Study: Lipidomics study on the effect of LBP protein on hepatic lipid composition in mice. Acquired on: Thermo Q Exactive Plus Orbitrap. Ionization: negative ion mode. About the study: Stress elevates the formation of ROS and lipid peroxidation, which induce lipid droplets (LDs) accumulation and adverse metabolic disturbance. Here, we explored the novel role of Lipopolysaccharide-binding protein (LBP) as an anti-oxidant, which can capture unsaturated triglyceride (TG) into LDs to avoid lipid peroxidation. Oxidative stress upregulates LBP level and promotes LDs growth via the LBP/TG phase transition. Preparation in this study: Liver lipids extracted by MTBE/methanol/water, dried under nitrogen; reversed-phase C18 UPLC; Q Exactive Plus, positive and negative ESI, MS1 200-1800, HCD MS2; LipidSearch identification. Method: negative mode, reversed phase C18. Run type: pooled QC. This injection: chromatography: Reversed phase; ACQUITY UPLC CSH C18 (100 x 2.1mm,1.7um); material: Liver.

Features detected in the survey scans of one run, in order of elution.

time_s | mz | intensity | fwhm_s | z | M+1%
180 | 609.4920 | 2.9e5 | 16 | - | -
180 | 1051.5984 | 2.4e5 | 16 | - | -
180 | 503.3043 | 1.7e5 | 8 | - | -
181 | 455.2105 | 1.1e6 | 15 | 1 | 28
181 | 661.5235 | 6.3e5 | 7 | 1 | 44
181 | 564.2717 | 3.0e5 | 18 | - | -
181 | 412.1923 | 2.4e5 | 17 | - | -
181 | 442.3326 | 2.1e5 | 10 | - | -
181 | 485.2160 | 1.6e5 | 13 | - | -
182 | 517.3190 | 1.3e6 | 11 | 1 | 38
182 | 543.3351 | 9.4e5 | 16 | 1 | 27
182 | 401.1639 | 7.4e5 | 12 | - | -
182 | 454.2034 | 7.1e5 | 13 | - | -
182 | 516.3228 | 4.0e5 | 11 | - | -
182 | 419.1532 | 4.0e5 | 12 | - | -
182 | 776.5138 | 2.5e5 | 11 | - | -
182 | 657.3792 | 2.0e5 | 11 | - | -
182 | 465.2996 | 1.8e5 | 8 | - | -
182 | 319.2278 | 1.8e5 | 11 | - | -
182 | 640.3804 | 1.0e5 | 11 | - | -
182 | 398.1764 | 9.7e4 | 9 | - | -
184 | 448.1558 | 1.3e6 | 13 | 1 | 34
184 | 616.2855 | 8.8e5 | 17 | 1 | 33
184 | 253.2171 | 5.8e5 | 13 | 1 | 17
184 | 893.6061 | 4.5e5 | 8 | 1 | 47
184 | 690.3963 | 3.8e5 | 12 | 1 | 68
184 | 391.2620 | 3.7e5 | 12 | 1 | 25
184 | 607.4743 | 3.6e5 | 9 | 1 | 33
184 | 428.1869 | 3.5e5 | 20 | - | -
184 | 684.2721 | 3.4e5 | 15 | - | -
184 | 429.2662 | 3.1e5 | 24 | - | -
184 | 401.2907 | 2.8e5 | 18 | - | -
184 | 578.3470 | 2.5e5 | 12 | - | -
184 | 481.1130 | 2.4e5 | 13 | - | -
184 | 452.3178 | 2.3e5 | 8 | 1 | 46
184 | 631.4738 | 2.2e5 | 8 | - | -
184 | 478.1140 | 2.2e5 | 9 | - | -
184 | 611.2719 | 1.8e5 | 16 | - | -
184 | 362.2374 | 1.7e5 | 9 | - | -
184 | 567.3504 | 1.7e5 | 37 | - | -
184 | 559.3425 | 1.6e5 | 12 | - | -
184 | 470.1985 | 1.5e5 | 9 | - | -
184 | 461.2940 | 1.4e5 | 13 | - | -
184 | 475.1142 | 1.4e5 | 9 | - | -
184 | 436.2897 | 1.4e5 | 8 | - | -
184 | 722.4633 | 1.4e5 | 7 | - | -
184 | 471.1453 | 1.3e5 | 9 | - | -
184 | 625.2341 | 1.1e5 | 7 | - | -
184 | 311.2593 | 9.4e4 | 5 | - | -
184 | 427.1996 | 9.1e4 | 11 | - | -
185 | 484.2127 | 4.0e5 | 15 | - | -
185 | 451.1638 | 3.8e5 | 13 | - | -
185 | 678.2554 | 3.7e5 | 13 | 1 | 26
185 | 476.3174 | 2.6e5 | 13 | - | -
185 | 349.2383 | 1.8e5 | 12 | - | -
185 | 752.2589 | 1.7e5 | 15 | - | -
185 | 444.3150 | 1.7e5 | 5 | - | -
185 | 704.3968 | 1.5e5 | 9 | - | -
185 | 808.4783 | 1.5e5 | 9 | - | -
185 | 500.2076 | 1.5e5 | 12 | - | -
185 | 632.2583 | 1.2e5 | 17 | - | -
185 | 413.2704 | 1.1e5 | 13 | - | -
186 | 366.3011 | 1.1e6 | 16 | 1 | 29
186 | 735.5213 | 8.8e5 | 8 | 1 | 37
186 | 351.2541 | 7.8e5 | 12 | - | -
186 | 792.4469 | 3.7e5 | 9 | 1 | 59
186 | 656.3753 | 3.0e5 | 12 | - | -
186 | 426.2890 | 2.8e5 | 15 | - | -
186 | 914.5442 | 1.8e5 | 13 | - | -
186 | 494.1609 | 1.8e5 | 9 | - | -
186 | 479.1134 | 1.6e5 | 12 | - | -
186 | 558.1541 | 1.5e5 | 5 | - | -
186 | 375.2747 | 1.5e5 | 8 | - | -
186 | 402.1678 | 1.4e5 | 13 | - | -
186 | 552.3671 | 1.3e5 | 9 | - | -
186 | 443.3009 | 1.1e5 | 14 | - | -
186 | 1410.0886 | 1.0e5 | 8 | - | -
188 | 371.2203 | 2.6e5 | 12 | - | -
188 | 746.2427 | 2.1e5 | 13 | - | -
188 | 734.5254 | 1.8e5 | 9 | - | -
188 | 438.1270 | 1.6e5 | 11 | - | -
188 | 433.1912 | 1.4e5 | 11 | - | -
188 | 453.1585 | 1.3e5 | 12 | - | -
188 | 814.2300 | 1.2e5 | 17 | - | -
189 | 422.1324 | 2.4e5 | 12 | - | -
189 | 432.1609 | 1.2e5 | 13 | - | -
190 | 732.4069 | 8.6e5 | 7 | 1 | 53
190 | 398.1399 | 2.8e5 | 15 | - | -
190 | 223.1335 | 7.5e4 | 9 | - | -
192 | 692.5523 | 1.2e6 | 20 | - | -
192 | 453.3031 | 5.6e5 | 9 | 1 | 29
192 | 750.4737 | 4.1e5 | 9 | 1 | 50
192 | 474.1714 | 3.1e5 | 5 | - | -
192 | 818.4621 | 2.2e5 | 8 | 1 | 45
192 | 427.1793 | 1.8e5 | 7 | - | -
192 | 778.5260 | 1.5e5 | 17 | - | -
192 | 510.2285 | 1.4e5 | 7 | - | -
192 | 452.3048 | 1.2e5 | 11 | - | -
192 | 804.5422 | 9.3e4 | 7 | - | -
192 | 439.2094 | 8.5e4 | 13 | - | -
193 | 718.5683 | 1.2e6 | 10 | - | -
193 | 682.3905 | 1.0e6 | 7 | 1 | 57
193 | 516.1818 | 4.0e5 | 8 | 1 | 37
193 | 666.3969 | 2.2e5 | 21 | - | -
193 | 481.2063 | 1.4e5 | 8 | - | -
193 | 446.2700 | 1.4e5 | 16 | - | -
193 | 438.2080 | 1.4e5 | 21 | - | -
193 | 659.5043 | 1.1e5 | 9 | - | -
193 | 777.4919 | 1.1e5 | 7 | - | -
194 | 761.5367 | 1.2e6 | 17 | 1 | 43
194 | 708.4072 | 5.7e5 | 7 | 1 | 56
194 | 786.5556 | 2.9e5 | 10 | - | -
194 | 760.5410 | 2.8e5 | 16 | - | -
194 | 396.3118 | 1.7e5 | 13 | - | -
194 | 890.5417 | 1.1e5 | 12 | - | -
194 | 539.3532 | 1.1e5 | 8 | - | -
194 | 520.1768 | 8.7e4 | 9 | - | -
194 | 311.2018 | 8.6e4 | 29 | - | -
194 | 1436.1017 | 8.0e4 | 9 | - | -
196 | 787.5524 | 1.4e6 | 10 | 1 | 47
196 | 435.2887 | 4.7e5 | 17 | - | -
196 | 255.2327 | 3.6e5 | 20 | - | -
196 | 475.2886 | 2.4e5 | 8 | - | -
196 | 826.4883 | 2.2e5 | 24 | - | -
196 | 386.2369 | 2.2e5 | 29 | - | -
196 | 499.3091 | 2.1e5 | 14 | - | -
196 | 309.1740 | 2.0e5 | 17 | - | -
196 | 489.3046 | 2.0e5 | 9 | - | -
196 | 511.3461 | 2.0e5 | 17 | 1 | 44
196 | 289.0677 | 1.6e5 | 24 | - | -
196 | 382.1626 | 1.6e5 | 16 | - | -
196 | 410.2359 | 1.5e5 | 16 | - | -
196 | 592.3632 | 1.3e5 | 11 | - | -
196 | 618.3782 | 1.3e5 | 13 | - | -
196 | 470.3312 | 1.2e5 | 9 | - | -
196 | 296.2314 | 1.1e5 | 17 | - | -
196 | 473.2824 | 1.0e5 | 34 | - | -
196 | 522.3561 | 1.0e5 | 9 | - | -
196 | 634.3741 | 1.0e5 | 18 | - | -
196 | 630.3781 | 9.7e4 | 12 | - | -
196 | 491.2234 | 9.6e4 | 9 | - | -
196 | 459.1156 | 9.1e4 | 13 | - | -
196 | 507.2726 | 9.0e4 | 14 | - | -
196 | 462.8796 | 8.7e4 | 31 | - | -
196 | 622.3724 | 8.4e4 | 10 | - | -
196 | 393.8936 | 7.9e4 | 12 | - | -
196 | 504.3096 | 7.8e4 | 7 | - | -
196 | 451.2843 | 7.6e4 | 14 | - | -
197 | 377.1637 | 1.0e6 | 17 | - | -
197 | 232.9309 | 6.8e5 | 14 | 1 | 26
197 | 554.3827 | 6.0e5 | 12 | 1 | 38
197 | 390.8704 | 6.0e5 | 12 | 1 | 28
197 | 437.3061 | 5.5e5 | 12 | - | -
197 | 339.2000 | 4.1e5 | 13 | 1 | 28
197 | 438.3048 | 4.1e5 | 10 | 1 | 27
197 | 585.3588 | 3.7e5 | 10 | 1 | 29
197 | 514.2842 | 3.6e5 | 18 | 1 | 29
197 | 299.9189 | 3.5e5 | 16 | - | -
197 | 249.9778 | 3.3e5 | 17 | - | -
197 | 568.2680 | 2.7e5 | 13 | - | -
197 | 285.2432 | 2.5e5 | 12 | - | -
197 | 233.9297 | 2.2e5 | 14 | - | -
197 | 311.2227 | 1.9e5 | 18 | - | -
197 | 509.3301 | 1.9e5 | 9 | - | -
197 | 1017.6897 | 1.9e5 | 8 | - | -
197 | 338.2700 | 1.8e5 | 12 | - | -
197 | 612.3531 | 1.7e5 | 6 | - | -
197 | 454.1133 | 1.7e5 | 18 | - | -
197 | 451.1144 | 1.6e5 | 17 | - | -
197 | 388.2527 | 1.5e5 | 13 | - | -
197 | 597.1104 | 1.3e5 | 9 | - | -
197 | 532.3414 | 1.2e5 | 10 | - | -
197 | 449.3099 | 1.2e5 | 18 | - | -
197 | 606.3783 | 1.1e5 | 12 | - | -
197 | 383.2804 | 1.0e5 | 10 | - | -
197 | 700.4019 | 9.5e4 | 9 | - | -
197 | 498.2900 | 8.9e4 | 20 | - | -
197 | 337.2385 | 8.7e4 | 18 | - | -
197 | 846.5146 | 8.6e4 | 8 | - | -
197 | 236.0960 | 8.4e4 | 16 | - | -
197 | 388.8751 | 7.4e4 | 16 | - | -
198 | 362.8754 | 1.2e6 | 12 | 1 | 31
198 | 243.0620 | 7.9e5 | 32 | 1 | 15
198 | 446.3277 | 7.2e5 | 10 | 1 | 32
198 | 206.9722 | 7.1e5 | 16 | - | -
198 | 208.0644 | 6.1e5 | 13 | - | -
198 | 476.2780 | 4.6e5 | 24 | 1 | 30
198 | 325.2383 | 4.6e5 | 12 | 1 | 20
198 | 559.4731 | 4.2e5 | 9 | 1 | 50
198 | 395.1531 | 3.7e5 | 21 | 1 | 24
198 | 325.1843 | 3.7e5 | 14 | 1 | 20
198 | 455.2823 | 3.5e5 | 12 | - | -
198 | 229.9369 | 3.4e5 | 13 | - | -
198 | 235.9258 | 3.3e5 | 18 | - | -
198 | 565.3600 | 3.3e5 | 10 | - | -
198 | 311.1686 | 3.3e5 | 12 | - | -
198 | 501.2820 | 3.2e5 | 17 | - | -
198 | 945.6327 | 3.1e5 | 8 | 1 | 46
198 | 656.3965 | 2.9e5 | 16 | 1 | 42
198 | 310.9310 | 2.9e5 | 35 | - | -
